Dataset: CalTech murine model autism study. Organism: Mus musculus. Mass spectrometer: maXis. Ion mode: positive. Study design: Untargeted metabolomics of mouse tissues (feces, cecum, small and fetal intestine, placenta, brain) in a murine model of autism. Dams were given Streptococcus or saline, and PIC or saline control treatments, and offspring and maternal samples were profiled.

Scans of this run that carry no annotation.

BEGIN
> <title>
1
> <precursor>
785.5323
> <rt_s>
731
124.9977|5
184.0724|100
185.0771|4
195.0023|28
591.5359|5
592.5476|4
593.5481|2
613.5225|3
617.5551|3
782.1799|2
782.5697|27
783.0413|2
783.5746|23
785.5317|21
END

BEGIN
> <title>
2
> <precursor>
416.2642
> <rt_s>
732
97.0279|34
171.0320|14
178.0024|14
324.0841|17
357.1951|14
384.1715|16
386.7507|14
395.7513|100
396.2607|41
396.4715|25
396.7507|89
397.7445|15
404.7556|70
405.7618|28
END

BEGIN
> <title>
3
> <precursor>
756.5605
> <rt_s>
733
99.0801|2
184.0720|18
185.0760|1
195.0014|8
317.1412|2
416.2453|2
563.5169|4
564.5071|2
695.4566|2
752.5005|1
753.5259|3
754.0192|2
754.5353|3
756.5602|100
END

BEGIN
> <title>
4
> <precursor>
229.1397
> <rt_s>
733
129.9691|7
135.1163|4
144.1762|10
163.9661|21
175.1492|6
189.1106|7
202.8756|8
204.9866|6
209.1382|12
209.9888|6
213.1198|9
229.1404|100
END

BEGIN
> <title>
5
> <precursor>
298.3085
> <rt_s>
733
80.9469|8
147.0180|7
184.2117|8
195.1138|11
210.0660|7
215.1485|9
233.8919|8
236.8963|7
239.1995|9
252.8653|7
253.9089|9
254.1138|8
296.1917|10
298.3065|100
END

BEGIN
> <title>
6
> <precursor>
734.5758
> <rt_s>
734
125.0022|8
184.0726|100
185.0756|9
252.2727|9
264.2716|8
282.2787|18
554.5137|30
555.5131|11
563.5051|40
564.5066|14
572.5254|69
573.5292|31
732.5487|56
734.5674|22
END

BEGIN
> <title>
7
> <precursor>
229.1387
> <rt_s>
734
117.9620|8
118.9668|7
119.9744|15
130.0882|8
142.9885|7
148.0867|7
163.9647|9
172.0889|6
184.8875|13
186.9804|12
211.1272|9
221.1023|8
229.1394|100
END

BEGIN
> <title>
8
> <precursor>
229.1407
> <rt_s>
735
119.9689|21
154.1357|10
155.0604|10
160.9516|8
163.9633|20
186.9768|15
189.1095|25
193.1398|11
211.1244|26
229.1398|100
END

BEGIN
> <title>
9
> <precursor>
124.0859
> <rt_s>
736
82.9461|1
84.0443|1
120.9707|1
124.0861|100
END

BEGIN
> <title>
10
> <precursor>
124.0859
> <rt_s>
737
83.0579|1
115.9601|1
116.9708|1
124.0862|100
END

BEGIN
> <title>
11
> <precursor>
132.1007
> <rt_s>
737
86.0948|35
97.0095|74
98.0076|22
100.0131|22
109.0157|16
111.0200|45
112.0172|21
117.9601|15
119.9788|15
121.0220|16
121.9653|34
132.1001|100
END

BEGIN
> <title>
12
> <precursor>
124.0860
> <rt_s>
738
78.0331|1
83.0587|1
101.9454|1
115.9614|2
122.0928|1
124.0856|100
END

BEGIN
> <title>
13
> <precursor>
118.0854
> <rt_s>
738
108.9371|6
118.0850|100
END

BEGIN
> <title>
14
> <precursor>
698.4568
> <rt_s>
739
87.0414|10
125.0008|10
184.0744|95
229.1499|7
344.9837|6
383.7939|7
638.4543|7
646.4421|8
646.9525|7
675.9513|10
695.5062|7
695.9630|28
696.4818|19
698.4500|100
END

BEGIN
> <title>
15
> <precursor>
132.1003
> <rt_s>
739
78.9975|21
79.9977|16
86.0958|82
88.0056|16
97.0090|19
98.9981|13
100.0135|15
109.0128|14
111.0197|100
112.0141|14
116.9739|30
120.0248|46
121.9658|27
132.1000|54
END

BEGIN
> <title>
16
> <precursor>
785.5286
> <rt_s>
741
124.9986|6
184.0717|100
185.0728|3
195.0023|44
591.5293|9
592.5322|5
613.5143|5
617.5415|4
618.5541|4
643.4651|9
782.5704|29
783.5102|3
783.5751|18
785.5264|57
END

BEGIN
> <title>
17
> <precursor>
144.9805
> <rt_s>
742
85.0383|19
117.9772|4
119.9590|3
121.9286|5
121.9651|100
123.9632|8
131.9341|4
131.9595|25
133.9565|10
144.9798|60
END

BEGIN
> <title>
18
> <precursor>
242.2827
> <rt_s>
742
83.0883|14
113.1311|8
114.9549|9
114.9755|9
155.0670|11
160.9149|12
184.8883|9
185.2050|10
208.8920|9
215.8857|6
227.1015|8
230.8560|8
238.8820|5
242.2850|100
END

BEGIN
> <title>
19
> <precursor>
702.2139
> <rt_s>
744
184.0732|73
223.0631|70
225.0404|49
281.0512|34
285.0082|32
297.0811|24
299.0604|64
355.0686|100
356.0692|30
359.0264|26
371.0989|99
372.1003|36
429.0861|26
445.1198|70
END

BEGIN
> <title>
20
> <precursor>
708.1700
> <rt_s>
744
184.0721|20
225.0436|13
226.0635|9
299.0614|20
300.0591|16
301.0552|15
355.0738|12
357.0667|22
359.0337|12
371.0996|11
373.0975|10
374.0958|15
706.5408|16
708.1697|100
END

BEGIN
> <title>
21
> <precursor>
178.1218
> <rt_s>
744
91.0524|9
119.0477|23
122.0820|8
135.9273|7
136.0684|7
136.0881|23
153.9435|13
161.1062|8
171.9417|12
178.1232|100
END

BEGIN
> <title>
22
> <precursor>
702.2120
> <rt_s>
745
184.0715|34
223.0636|63
225.0421|35
285.0089|35
299.0624|44
355.0694|100
356.0688|38
357.0685|25
359.0255|39
371.1003|96
372.1035|37
373.0966|27
429.0857|36
445.1193|56
END

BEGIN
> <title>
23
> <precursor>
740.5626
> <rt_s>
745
119.0864|3
146.9839|3
184.0702|7
195.0026|5
299.1670|3
380.2537|3
454.9524|4
550.4725|3
560.5104|6
564.5031|3
565.5116|3
598.4893|3
736.4459|4
740.5638|100
END

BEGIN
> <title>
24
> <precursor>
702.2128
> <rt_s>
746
184.0725|76
223.0622|66
281.0479|31
285.0109|32
297.0806|27
299.0600|58
355.0688|73
359.0288|38
371.0991|100
372.1020|38
373.0968|26
429.0872|41
445.1205|56
446.1169|30
END

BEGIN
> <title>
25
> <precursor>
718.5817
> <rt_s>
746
184.0730|100
239.2400|7
256.2622|7
264.2660|16
282.2818|13
300.2882|19
318.2968|8
520.4957|6
538.5240|58
539.5179|13
549.4850|13
556.5278|72
557.5360|28
718.5872|7
END

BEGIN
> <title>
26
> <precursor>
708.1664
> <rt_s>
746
184.0743|27
223.0682|16
224.0652|11
225.0415|13
287.0057|13
299.0721|15
355.0535|18
359.0666|15
373.0905|27
374.1003|12
705.4611|13
705.9825|11
706.4719|13
708.1727|100
END

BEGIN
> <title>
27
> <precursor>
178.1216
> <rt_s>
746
119.0489|13
135.0568|6
135.9244|20
136.0929|5
137.1044|8
137.9207|7
148.0917|10
178.1198|100
END

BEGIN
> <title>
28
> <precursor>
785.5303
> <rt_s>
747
176.9895|6
184.0730|100
185.0798|17
190.9040|7
195.0036|95
591.5409|23
592.5444|22
613.5106|9
617.5425|13
647.5243|8
782.5771|28
783.4922|10
783.5691|11
785.5333|89
END

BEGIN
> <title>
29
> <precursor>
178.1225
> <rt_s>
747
119.0464|25
123.0497|4
135.9255|22
137.0835|3
152.9427|8
153.9318|5
161.0554|6
178.1244|100
END

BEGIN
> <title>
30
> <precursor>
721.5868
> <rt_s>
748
80.9501|3
87.0450|5
184.0724|100
186.0750|4
301.2806|4
342.8716|4
540.4716|3
549.4871|4
550.4808|7
551.5021|7
556.5321|6
557.5185|4
616.5333|3
721.5871|60
END
